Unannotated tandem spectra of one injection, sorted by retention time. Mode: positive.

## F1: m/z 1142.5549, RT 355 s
strong (>30%): 155.070
medium (5-30%): 433.207 217.107 173.081 156.074 111.044 83.050
weak (<5%): 1125.533 389.180 261.133 199.096 137.060 129.055 127.075

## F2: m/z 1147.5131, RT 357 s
strong (>30%): 1147.513 155.070
medium (5-30%): 219.080 217.107 173.083 156.076 111.046
weak (<5%): 1051.016 795.393 434.216 395.140 218.114 129.056 103.077

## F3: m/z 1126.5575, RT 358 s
strong (>30%): 155.070
medium (5-30%): 1081.505 433.207 389.180 217.107 173.081 156.074 111.044 83.050
weak (<5%): 1082.511 261.133 199.096 129.055 127.075

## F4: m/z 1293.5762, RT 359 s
strong (>30%): 259.107 217.107 155.070
medium (5-30%): 433.206 365.170 261.133 241.097 219.076 193.097 175.087 173.081 156.076 149.071 111.044

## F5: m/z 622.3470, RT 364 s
strong (>30%): 103.076
medium (5-30%): 255.090 237.079 225.043 217.107 195.050 191.073 173.081 155.070 147.101 147.047 111.044 104.079 89.060

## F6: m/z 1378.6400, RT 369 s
strong (>30%): 219.076 217.107 155.070
medium (5-30%): 649.306 433.206 389.180 325.139 261.133 173.081 156.074 111.044 83.050
weak (<5%): 435.175 129.055

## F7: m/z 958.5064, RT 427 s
strong (>30%): 297.046 103.076
medium (5-30%): 301.041 299.043 298.046 286.010 285.009 284.030 283.030 268.978 155.070 147.101 147.047 89.060

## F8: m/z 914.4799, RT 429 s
strong (>30%): 297.046 103.076
medium (5-30%): 303.019 301.040 299.043 298.046 285.009 283.030 173.081 155.070 147.102 147.047 111.044 89.060

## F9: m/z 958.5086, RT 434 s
strong (>30%): 297.046 103.076
medium (5-30%): 301.041 299.043 298.046 286.010 285.009 284.030 283.030 268.978 155.070 147.101 147.047 89.060

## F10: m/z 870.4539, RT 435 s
strong (>30%): 297.046 103.076
medium (5-30%): 301.041 299.043 298.047 285.009 284.031 283.030 155.070 147.102 147.047 133.086 89.060
weak (<5%): 268.978

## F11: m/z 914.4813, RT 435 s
strong (>30%): 297.046 103.076
medium (5-30%): 309.044 301.040 299.043 298.046 286.011 285.009 284.030 283.030 155.070 147.101 147.047 89.060

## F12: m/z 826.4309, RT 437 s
strong (>30%): 297.046 103.076
medium (5-30%): 299.043 298.047 285.009 283.030 155.070 147.101 147.047 133.086 104.079 95.016 89.060
weak (<5%): 217.107

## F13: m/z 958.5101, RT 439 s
strong (>30%): 297.046 155.070 103.076
medium (5-30%): 298.046 286.014 285.014 283.030 217.107 173.081 147.104 147.048 133.088 111.044 89.060

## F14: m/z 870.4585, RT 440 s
strong (>30%): 297.046 155.070 103.076
medium (5-30%): 433.206 299.042 298.046 285.009 283.030 217.107 208.102 173.081 147.102 111.044 89.060

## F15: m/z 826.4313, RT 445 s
strong (>30%): 297.046 103.076
medium (5-30%): 301.040 299.042 298.046 285.009 283.030 155.070 147.101 147.047 133.086 104.079 95.016 89.060

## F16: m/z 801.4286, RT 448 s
strong (>30%): 801.427
medium (5-30%): 155.070 147.101 103.076
weak (<5%): 282.252 281.247 217.107 173.081 147.047 133.086 111.044 104.079 95.016 87.045

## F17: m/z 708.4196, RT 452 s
strong (>30%): 103.076
medium (5-30%): 708.420 240.095 239.095 147.101 147.047 133.086 89.060
weak (<5%): 251.112 221.084 207.086 191.073 115.076 104.079

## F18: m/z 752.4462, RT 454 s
strong (>30%): 103.076
medium (5-30%): 752.445 299.061 240.095 239.095 221.084 207.087 147.101 147.047 133.086 89.060
weak (<5%): 191.073 115.075 104.079

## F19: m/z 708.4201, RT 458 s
strong (>30%): 103.076
medium (5-30%): 708.420 251.113 240.095 239.095 147.101 147.047 133.086 104.079 89.060
weak (<5%): 221.084 207.087 191.073 115.076

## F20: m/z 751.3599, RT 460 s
strong (>30%): 299.061 103.076
medium (5-30%): 301.060 300.062 283.029 281.050 239.095 147.101 133.086 89.060
weak (<5%): 155.070 147.047 91.058 87.044

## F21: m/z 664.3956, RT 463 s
strong (>30%): 299.061 103.076
medium (5-30%): 664.395 301.059 300.062 240.095 239.095 207.087 155.070 147.101 147.047 133.086 104.079 89.060

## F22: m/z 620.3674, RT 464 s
strong (>30%): 103.076
medium (5-30%): 620.367 251.113 240.096 239.095 207.087 181.071 147.101 147.047 89.060
weak (<5%): 221.084 191.073 133.086 104.079

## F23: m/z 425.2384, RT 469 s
strong (>30%): 103.076
medium (5-30%): 207.087 181.071 167.055 163.060 147.104 104.080
weak (<5%): 251.117 225.046 182.075 169.037 149.047 147.049 89.060

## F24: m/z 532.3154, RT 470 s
strong (>30%): 103.076
medium (5-30%): 251.113 239.095 207.087 181.071 147.102 104.079 89.060
weak (<5%): 263.112 240.096 208.088 163.060 147.047 91.058

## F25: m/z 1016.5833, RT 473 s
strong (>30%): 103.076
medium (5-30%): 251.113 225.043 207.087 181.071 147.104 147.047 104.079
weak (<5%): 191.073 159.102 133.086 115.076 95.017 89.061

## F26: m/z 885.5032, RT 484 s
strong (>30%): 103.076
medium (5-30%): 885.507 307.263 225.043 207.086 147.101 104.079 89.060
weak (<5%): 251.112 181.071 147.047 133.086 95.016 87.045

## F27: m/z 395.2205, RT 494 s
strong (>30%): 349.188 333.173 331.177 189.006 177.008 174.992 173.011 116.973
medium (5-30%): 367.199 351.183 203.021 191.004 158.995 145.016

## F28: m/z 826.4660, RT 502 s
strong (>30%): 225.043 103.076
medium (5-30%): 826.464 226.043 147.102 147.047 133.086 91.058 89.060
weak (<5%): 237.079 227.022 117.091 104.079 87.045

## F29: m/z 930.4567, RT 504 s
strong (>30%): 356.070 355.070 285.009 103.076 91.058
medium (5-30%): 373.080 357.068 303.020 286.010 268.978 147.101 133.086 117.091 89.060

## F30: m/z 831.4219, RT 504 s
strong (>30%): 831.419 103.076
medium (5-30%): 147.101 89.060
weak (<5%): 299.062 225.043 155.070 147.047 133.086 117.091 104.079 95.016 91.058 87.045

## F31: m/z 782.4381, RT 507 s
strong (>30%): 103.076
medium (5-30%): 782.438 237.079 226.043 225.043 147.101 147.047 133.086 89.060
weak (<5%): 227.021 191.073 115.076 104.079 91.058

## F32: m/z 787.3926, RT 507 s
strong (>30%): 787.393 103.076
medium (5-30%): 147.101
weak (<5%): 309.278 225.042 184.073 155.071 147.047 133.086 104.079 95.016 91.058 89.060 87.044

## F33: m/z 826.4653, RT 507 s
strong (>30%): 225.043 103.076
medium (5-30%): 826.464 309.278 237.079 226.043 147.101 147.047 133.086 91.058 89.060
weak (<5%): 227.022 104.079 87.045

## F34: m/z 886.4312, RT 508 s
strong (>30%): 356.070 355.070 285.009 103.076 91.058
medium (5-30%): 373.080 357.068 309.278 303.020 286.009 268.978 147.101 133.086 89.060

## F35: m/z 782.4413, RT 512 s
strong (>30%): 103.076
medium (5-30%): 309.278 237.079 226.043 225.043 147.101 147.047 133.086 104.079 91.058 89.060
weak (<5%): 782.439 95.016 87.045

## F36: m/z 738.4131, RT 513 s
strong (>30%): 225.043 103.076
medium (5-30%): 738.411 237.079 226.043 147.102 147.047 91.058 89.060
weak (<5%): 227.022 191.073 133.086 115.076 104.079

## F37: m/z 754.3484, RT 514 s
strong (>30%): 356.070 355.070 285.009 103.076 91.058
medium (5-30%): 373.080 357.068 309.278 303.020 286.010 268.978 147.102 133.086 89.060

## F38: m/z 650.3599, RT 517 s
strong (>30%): 103.076
medium (5-30%): 255.090 237.079 225.043 207.087 147.102 91.058
weak (<5%): 281.105 251.113 226.043 181.071 147.047 104.079 89.060

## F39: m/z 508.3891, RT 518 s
strong (>30%): 508.387
medium (5-30%): 436.301 435.298 103.076
weak (<5%): 299.064 297.283 227.024 225.046 147.103 147.049 145.069 133.088 95.017 89.060

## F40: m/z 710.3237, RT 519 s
strong (>30%): 355.070 309.278 285.009 103.076 91.058
medium (5-30%): 373.080 357.067 356.070 310.282 303.020 286.010 268.978 147.101 89.060

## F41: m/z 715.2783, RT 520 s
strong (>30%): 715.283 103.076
medium (5-30%): 147.103 147.047 95.017 89.060
weak (<5%): 433.240 418.993 225.046 145.070 133.086 104.080 91.058 87.046

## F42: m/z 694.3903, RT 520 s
strong (>30%): 225.043 103.076
medium (5-30%): 356.070 310.282 309.278 237.083 227.025 226.047 147.102 147.047 133.086 95.016 91.058 89.060

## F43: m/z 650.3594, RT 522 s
strong (>30%): 103.076
medium (5-30%): 309.278 281.247 237.079 225.043 207.087 147.102 104.079 91.058 89.060
weak (<5%): 310.282 281.105 255.089 133.086

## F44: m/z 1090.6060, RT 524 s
strong (>30%): 103.076
medium (5-30%): 299.061 147.102 147.047
weak (<5%): 300.068 237.079 225.043 207.087 181.071 167.056 133.086 104.079 95.017 89.061

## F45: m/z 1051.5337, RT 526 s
strong (>30%): 1051.532 103.076
medium (5-30%): 147.102 147.049 133.086 104.080 89.060
weak (<5%): 309.284 285.012 155.072 117.093 95.017 91.059 87.045

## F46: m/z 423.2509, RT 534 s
strong (>30%): 377.220 359.209 189.006 177.008 174.990 173.011 116.972
medium (5-30%): 361.205 360.212 341.198 203.024 187.029 158.995 116.986

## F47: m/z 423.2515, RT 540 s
strong (>30%): 377.220 359.209 203.021 189.006 177.008 174.990 173.011 116.972
medium (5-30%): 395.230 361.204 360.212 341.198 187.029 158.995

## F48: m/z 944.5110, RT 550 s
strong (>30%): 103.076
medium (5-30%): 299.061 255.232 225.043 167.055 147.102 147.049 133.086 104.080 95.017 89.060
weak (<5%): 300.062 171.140 87.045

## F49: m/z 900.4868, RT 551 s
strong (>30%): 103.076
medium (5-30%): 299.061 225.043 167.055 147.101 147.047 133.086 89.060
weak (<5%): 300.062 191.073 149.045 104.079 95.016 87.045

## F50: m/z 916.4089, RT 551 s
strong (>30%): 429.089 359.028 103.076 91.058
medium (5-30%): 431.085 430.089 361.026 360.029 342.997 225.043 167.055 147.102 133.086 89.060

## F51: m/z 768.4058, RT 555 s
strong (>30%): 103.076
medium (5-30%): 299.061 237.079 225.043 167.055 147.102 147.047
weak (<5%): 311.097 300.062 191.073 149.045 104.079 95.016 89.060

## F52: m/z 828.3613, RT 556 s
strong (>30%): 429.089 359.028 103.076 91.058
medium (5-30%): 431.086 430.089 361.026 360.029 342.996 225.043 167.055 147.102 133.086 89.060

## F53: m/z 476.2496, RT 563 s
strong (>30%): 433.207 200.240 155.070
medium (5-30%): 434.210 389.188 217.107 201.241 173.083 156.076 111.046
weak (<5%): 435.217 433.152 261.138 103.077

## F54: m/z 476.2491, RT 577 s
strong (>30%): 433.206 200.237 173.081 155.070
medium (5-30%): 434.211 389.189 217.107 201.241 111.045
weak (<5%): 373.779 156.076 103.076 85.077 83.051

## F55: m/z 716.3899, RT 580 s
strong (>30%): 103.076
medium (5-30%): 299.061 225.043 195.050 167.056 147.102 147.047 145.068 133.086 104.079 95.016 91.058 89.060
weak (<5%): 359.028

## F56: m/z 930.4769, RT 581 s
strong (>30%): 103.076
medium (5-30%): 299.061 239.095 167.055 147.101 147.047 133.086 91.058 89.060
weak (<5%): 225.043 191.073 104.079 95.016 87.045

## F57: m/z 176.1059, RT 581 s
strong (>30%): 176.106 135.079 134.071 82.053
medium (5-30%): 161.082 153.090 136.086 136.074 122.071 120.056 108.068 95.061 94.053 93.045

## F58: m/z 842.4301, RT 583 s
strong (>30%): 103.076
medium (5-30%): 299.062 239.095 167.055 147.102 147.047 91.058 89.060
weak (<5%): 237.079 225.043 191.073 133.086 104.080 95.017

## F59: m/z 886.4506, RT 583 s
strong (>30%): 103.076
medium (5-30%): 299.061 239.095 167.055 147.101 147.047 104.080 91.058 89.060
weak (<5%): 237.079 225.043 191.073 133.086 95.016

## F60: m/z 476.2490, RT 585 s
strong (>30%): 433.207 200.237 155.072 98.985
medium (5-30%): 434.209 389.181 217.107 201.241 173.081 111.046
weak (<5%): 261.137 156.075 85.077 83.051

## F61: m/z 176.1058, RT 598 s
strong (>30%): 176.106 135.079 134.071 82.053
medium (5-30%): 161.082 153.090 136.086 136.074 122.071 120.056 108.068 95.061 94.053 93.045

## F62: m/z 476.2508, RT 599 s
strong (>30%): 433.207 200.237 155.072
medium (5-30%): 434.209 389.187 217.111 201.244 173.081 156.076 129.057 111.046
weak (<5%): 433.153 390.190 83.051

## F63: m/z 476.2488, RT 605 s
strong (>30%): 433.207 200.237 155.070
medium (5-30%): 434.208 389.188 217.107 201.241 173.081 156.075 111.045
weak (<5%): 261.137 217.091 130.160 129.056

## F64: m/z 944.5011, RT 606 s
strong (>30%): 103.076
medium (5-30%): 270.315 225.043 147.101 147.047 133.086 104.080 95.016 91.058 89.060
weak (<5%): 299.062 167.055 117.093 87.045

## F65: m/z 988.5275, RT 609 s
strong (>30%): 103.076
medium (5-30%): 225.043 147.101 147.049 133.086 104.080 95.017 89.061
weak (<5%): 359.034 299.062 270.315 117.091 91.058 87.045

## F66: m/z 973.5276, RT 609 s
strong (>30%): 103.076
medium (5-30%): 225.043 147.102 147.047 133.086 104.079 95.016 89.061
weak (<5%): 359.029 299.062 167.056 117.091 91.059 87.045

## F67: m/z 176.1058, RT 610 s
strong (>30%): 176.106 135.079 134.071 82.053
medium (5-30%): 161.082 153.090 136.086 136.074 122.071 120.056 108.069 95.061 94.053 93.045

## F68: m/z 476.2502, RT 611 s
strong (>30%): 433.206 200.237 155.070
medium (5-30%): 434.209 389.188 217.107 201.241 173.083 156.076 111.046
weak (<5%): 390.189 130.160 89.061

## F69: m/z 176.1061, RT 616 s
strong (>30%): 176.106 135.079 134.071 82.053
medium (5-30%): 161.082 153.089 136.086 136.074 122.071 120.056 108.068 95.061 94.053 93.045

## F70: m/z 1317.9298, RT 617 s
strong (>30%): 1317.934
medium (5-30%): 147.102 103.076
weak (<5%): 1036.690 1035.681 310.284 309.281 255.235 227.202 167.056 147.047 133.087 95.017 89.060

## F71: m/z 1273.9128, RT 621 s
strong (>30%): 1273.909
medium (5-30%): 147.101 103.076
weak (<5%): 992.656 991.651 586.374 311.289 310.283 309.279 167.055 147.048 133.087 117.092 89.061

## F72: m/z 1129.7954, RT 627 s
strong (>30%): 1129.794 103.076
medium (5-30%): 283.267 269.248 255.231 147.101 89.060
weak (<5%): 299.067 225.046 147.049 133.087 104.080 95.017 91.059

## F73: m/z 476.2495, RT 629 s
strong (>30%): 433.207 200.237 155.072
medium (5-30%): 434.209 389.187 217.111 201.240 173.081 156.076 111.045
weak (<5%): 261.135 130.161 129.056 116.144

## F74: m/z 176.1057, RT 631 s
strong (>30%): 176.106 135.079 134.071 82.053
medium (5-30%): 161.082 153.090 136.085 120.056 108.068 95.061 94.053 93.045
weak (<5%): 136.074 83.061

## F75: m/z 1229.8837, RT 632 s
strong (>30%): 1229.883
medium (5-30%): 103.076
weak (<5%): 1190.512 1063.079 948.631 947.632 531.495 312.292 310.285 309.281 147.101 147.092 133.087 89.061

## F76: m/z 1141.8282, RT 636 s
strong (>30%): 1141.830
medium (5-30%): 103.076
weak (<5%): 860.581 859.577 311.290 310.287 309.284 225.046 147.102 133.087 104.080 95.017 89.061 89.056

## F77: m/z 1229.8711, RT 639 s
strong (>30%): 1229.883 103.076
medium (5-30%): 147.102 89.061
weak (<5%): 947.631 944.574 820.972 517.837 311.289 309.280 147.047 107.875 104.079 87.045

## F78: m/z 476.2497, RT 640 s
strong (>30%): 433.207 200.237 155.070
medium (5-30%): 434.209 389.188 217.110 201.244 173.083 111.046
weak (<5%): 435.218 156.075 129.056 116.145 91.929

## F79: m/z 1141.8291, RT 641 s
strong (>30%): 1141.830
medium (5-30%): 103.076
weak (<5%): 860.597 859.576 310.287 309.284 147.104 147.048 133.087 104.079 95.017 91.929 89.061

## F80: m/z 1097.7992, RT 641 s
strong (>30%): 1097.804
medium (5-30%): 103.076
weak (<5%): 816.560 815.546 310.287 309.283 299.064 225.044 147.101 147.049 133.087 104.080 95.017 89.060

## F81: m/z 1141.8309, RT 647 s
strong (>30%): 1141.830
medium (5-30%): 103.076
weak (<5%): 1103.480 1034.534 931.812 879.622 860.598 859.571 430.920 226.955 184.890 147.103 90.977 89.061

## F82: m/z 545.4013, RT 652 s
strong (>30%): 200.237
medium (5-30%): 271.323 270.315 201.240
weak (<5%): 200.211 116.144

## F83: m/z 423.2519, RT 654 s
strong (>30%): 377.220 359.208 341.198 203.024 189.005 177.008 174.990 173.011 158.995 116.972
medium (5-30%): 395.231 361.211 191.024 187.026

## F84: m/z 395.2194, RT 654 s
strong (>30%): 367.198 351.184 349.187 334.818 332.822 331.178 203.022 189.006 177.006 174.990 173.013 145.017 131.000 116.972

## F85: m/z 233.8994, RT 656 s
strong (>30%): 217.110 214.917 188.091 173.081 155.977 155.072 116.974 115.964 111.046 84.960
medium (5-30%): 233.899 212.921 196.909 171.067

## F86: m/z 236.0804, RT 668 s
strong (>30%): 236.080 213.922 155.070
medium (5-30%): 231.934 214.089 203.938 201.923 183.912 173.081 169.935 163.028 155.974 111.045 84.960

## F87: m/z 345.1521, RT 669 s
strong (>30%): 345.152
medium (5-30%): 336.809 308.812 253.884 226.896 173.083 155.072
weak (<5%): 326.822 280.818 236.882 208.885 159.970 114.093 113.965

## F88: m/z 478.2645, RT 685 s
strong (>30%): 478.268 433.208 173.083 155.070
medium (5-30%): 434.218 335.669 217.110 167.159 159.949 156.075 111.046

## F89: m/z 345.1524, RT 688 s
strong (>30%): 345.152
medium (5-30%): 322.868 173.083 155.072
weak (<5%): 294.871 217.110 146.148 129.055

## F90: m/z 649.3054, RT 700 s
strong (>30%): 155.070
medium (5-30%): 217.111 173.083 111.045
weak (<5%): 378.751

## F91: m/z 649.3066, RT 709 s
strong (>30%): 217.111 173.083 155.070
medium (5-30%): 649.311 344.327 337.324 236.802 207.859 156.076 111.045

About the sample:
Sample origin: Homo sapiens
Acquired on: Q Exactive
Preparation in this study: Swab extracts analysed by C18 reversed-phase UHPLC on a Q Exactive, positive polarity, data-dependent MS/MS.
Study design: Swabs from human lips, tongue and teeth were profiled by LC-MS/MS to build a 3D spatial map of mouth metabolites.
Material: mouth swab
Method: C18 RP-UHPLC, Q Exactive, positive mode
Data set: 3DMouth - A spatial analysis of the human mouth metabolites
